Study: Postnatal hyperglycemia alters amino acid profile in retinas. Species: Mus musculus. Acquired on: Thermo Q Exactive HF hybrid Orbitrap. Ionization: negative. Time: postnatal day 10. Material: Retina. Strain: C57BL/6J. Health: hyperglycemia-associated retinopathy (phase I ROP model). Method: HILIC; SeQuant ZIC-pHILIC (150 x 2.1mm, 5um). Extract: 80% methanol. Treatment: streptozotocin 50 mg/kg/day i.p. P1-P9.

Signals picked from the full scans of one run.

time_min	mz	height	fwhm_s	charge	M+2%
0.08	196.063	4.3e4	9	-	-
0.13	227.201	1.8e5	6	-	-
0.13	131.034	1.6e5	6	-	-
0.13	164.071	1.4e5	6	-	-
0.13	120.069	1.4e5	8	-	-
0.13	122.084	1.4e5	6	-	-
0.13	145.086	1.3e5	6	-	-
0.13	161.044	1.3e5	8	-	-
0.13	213.185	1.2e5	8	-	-
0.13	165.040	1.2e5	9	-	-
0.13	154.086	1.1e5	6	-	-
0.13	281.248	1.0e5	11	-	-
0.13	199.133	9.7e4	6	-	-
0.13	99.008	9.5e4	8	-	-
0.13	111.008	9.4e4	9	-	-
0.13	213.149	9.1e4	6	-	-
0.13	128.034	8.8e4	11	-	-
0.13	179.055	8.7e4	6	-	-
0.13	92.046	8.7e4	6	-	-
0.13	174.098	8.2e4	6	-	-
0.13	113.060	7.9e4	9	-	-
0.13	241.217	7.8e4	6	-	-
0.13	169.086	7.6e4	6	-	-
0.13	98.966	7.5e4	6	-	-
0.13	148.043	7.2e4	7	-	-
0.13	185.081	7.1e4	6	-	-
0.13	104.999	7.0e4	6	-	-
0.13	124.039	6.8e4	8	-	-
0.13	127.075	6.7e4	9	-	-
0.13	126.055	6.6e4	9	-	-
0.13	161.008	6.3e4	6	-	-
0.13	159.101	6.0e4	6	-	-
0.13	139.039	5.9e4	8	-	-
0.13	89.008	5.7e4	9	-	-
0.13	117.026	5.6e4	8	-	-
0.13	211.133	5.5e4	9	-	-
0.13	331.000	5.4e4	8	-	-
0.13	155.107	5.3e4	9	-	-
0.13	129.018	5.3e4	11	-	-
0.13	151.039	5.3e4	8	-	-
